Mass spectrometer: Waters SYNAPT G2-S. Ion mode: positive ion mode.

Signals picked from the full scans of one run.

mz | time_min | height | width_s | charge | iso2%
200.201 | 8.31 | 1.0e3 | 24 | - | -
321.203 | 8.31 | 6.7e2 | 33 | - | -
230.141 | 8.31 | 3.2e2 | 28 | - | -
167.985 | 8.31 | 2.0e2 | 59 | - | -
101.958 | 8.31 | 1.6e2 | 39 | - | -
126.960 | 8.38 | 4.7e2 | 64 | - | -
285.128 | 8.38 | 1.8e2 | 20 | - | -
335.131 | 8.38 | 1.6e2 | 36 | - | -
236.171 | 8.44 | 1.2e3 | 28 | - | -
304.299 | 8.44 | 2.3e2 | 41 | - | -
143.982 | 8.44 | 2.0e2 | 33 | - | -
105.071 | 8.44 | 1.6e2 | 31 | - | -
263.198 | 8.52 | 9.7e2 | 24 | - | -
282.278 | 8.52 | 5.7e2 | 13 | - | -
136.049 | 8.52 | 2.8e2 | 64 | - | -
163.098 | 8.52 | 2.0e2 | 31 | - | -
105.034 | 8.58 | 7.6e2 | 20 | - | -
193.131 | 8.58 | 3.8e2 | 61 | - | -
315.189 | 8.58 | 3.4e2 | 28 | - | -
351.193 | 8.58 | 3.2e2 | 25 | - | -
275.198 | 8.58 | 3.0e2 | 24 | - | -
395.238 | 8.66 | 7.0e2 | 20 | - | -
329.209 | 8.66 | 4.6e2 | 28 | - | -
226.160 | 8.66 | 2.4e2 | 51 | - | -
605.387 | 8.71 | 9.3e2 | 12 | - | -
561.359 | 8.71 | 8.8e2 | 25 | - | -
405.259 | 8.71 | 7.1e2 | 20 | - | -
508.383 | 8.71 | 6.3e2 | 23 | - | -
320.861 | 8.71 | 4.0e2 | 20 | - | -
132.056 | 8.71 | 3.0e2 | 87 | - | -
277.213 | 8.77 | 1.7e3 | 28 | 1 | -
329.171 | 8.77 | 2.7e2 | 36 | - | -
182.894 | 8.77 | 1.8e2 | 36 | - | -
397.323 | 8.85 | 3.4e2 | 25 | - | -
322.865 | 8.85 | 2.9e2 | 41 | - | -
295.188 | 8.91 | 6.6e2 | 16 | - | -
319.224 | 8.91 | 5.8e2 | 68 | - | -
349.235 | 8.91 | 4.6e2 | 36 | - | -
153.066 | 8.91 | 4.3e2 | 92 | - | -
301.213 | 8.91 | 3.8e2 | 33 | - | -
235.205 | 8.91 | 3.5e2 | 84 | - | -
550.430 | 8.99 | 1.2e3 | 16 | 1 | -
343.222 | 8.99 | 8.2e2 | 40 | - | -
220.111 | 8.99 | 6.0e2 | 60 | - | -
321.240 | 8.99 | 5.1e2 | 53 | - | -
399.249 | 8.99 | 2.5e2 | 28 | - | -
345.238 | 9.05 | 1.2e3 | 16 | - | -
228.233 | 9.05 | 5.4e2 | 56 | - | -
221.116 | 9.05 | 2.8e2 | 36 | - | -
399.213 | 9.13 | 9.3e2 | 16 | - | -
303.230 | 9.13 | 3.8e2 | 23 | - | -
338.108 | 9.13 | 3.6e2 | 115 | - | -
152.022 | 9.13 | 2.3e2 | 92 | - | -
305.244 | 9.18 | 1.4e3 | 20 | 1 | -
663.456 | 9.18 | 9.3e2 | 36 | 1 | -
239.089 | 9.18 | 6.0e2 | 64 | - | -
226.159 | 9.18 | 4.3e2 | 144 | - | -
619.440 | 9.18 | 4.0e2 | 36 | - | -
838.833 | 9.18 | 3.6e2 | 36 | - | -
104.071 | 9.18 | 3.5e2 | 136 | - | -
321.203 | 9.18 | 2.2e2 | 28 | - | -
701.405 | 9.24 | 5.3e2 | 33 | 1 | -
355.245 | 9.24 | 4.8e2 | 32 | - | -
307.225 | 9.24 | 4.5e2 | 33 | - | -
244.845 | 9.24 | 4.2e2 | 76 | - | -
339.156 | 9.24 | 3.5e2 | 79 | - | -
277.104 | 9.24 | 2.7e2 | 116 | - | -
371.163 | 9.24 | 2.6e2 | 32 | - | -
199.181 | 9.32 | 1.1e3 | 77 | - | -
686.436 | 9.32 | 1.1e3 | 40 | 1 | -
374.303 | 9.32 | 7.2e2 | 40 | - | -
151.097 | 9.32 | 6.6e2 | 28 | - | -
517.367 | 9.32 | 4.9e2 | 40 | - | -
175.133 | 9.32 | 4.3e2 | 41 | - | -
277.178 | 9.32 | 4.3e2 | 72 | - | -
307.188 | 9.32 | 4.1e2 | 84 | - | -
359.201 | 9.32 | 3.7e2 | 43 | - | -
249.146 | 9.32 | 3.6e2 | 128 | - | -
259.094 | 9.32 | 3.5e2 | 40 | - | -
263.162 | 9.32 | 3.5e2 | 72 | - | -
134.071 | 9.32 | 3.1e2 | 60 | - | -
172.153 | 9.32 | 3.0e2 | 84 | - | -
312.831 | 9.32 | 2.9e2 | 32 | - | -
391.282 | 9.32 | 2.8e2 | 40 | - | -
338.341 | 9.32 | 2.7e2 | 76 | - | -
171.063 | 9.32 | 2.6e2 | 23 | - | -
164.930 | 9.32 | 2.5e2 | 28 | - | -
158.154 | 9.32 | 2.5e2 | 60 | - | -
580.421 | 9.32 | 2.1e2 | 28 | - | -
187.126 | 9.38 | 1.3e3 | 146 | - | -
236.167 | 9.38 | 7.6e2 | 115 | - | -
329.208 | 9.38 | 4.4e2 | 20 | - | -
622.467 | 9.38 | 3.9e2 | 25 | - | -
289.126 | 9.38 | 3.4e2 | 167 | - | -
284.813 | 9.38 | 3.4e2 | 33 | - | -
304.300 | 9.38 | 3.2e2 | 116 | - | -
322.239 | 9.38 | 3.1e2 | 20 | - | -
217.082 | 9.38 | 3.0e2 | 48 | - | -
277.141 | 9.38 | 3.0e2 | 32 | - | -
291.157 | 9.38 | 2.8e2 | 48 | - | -
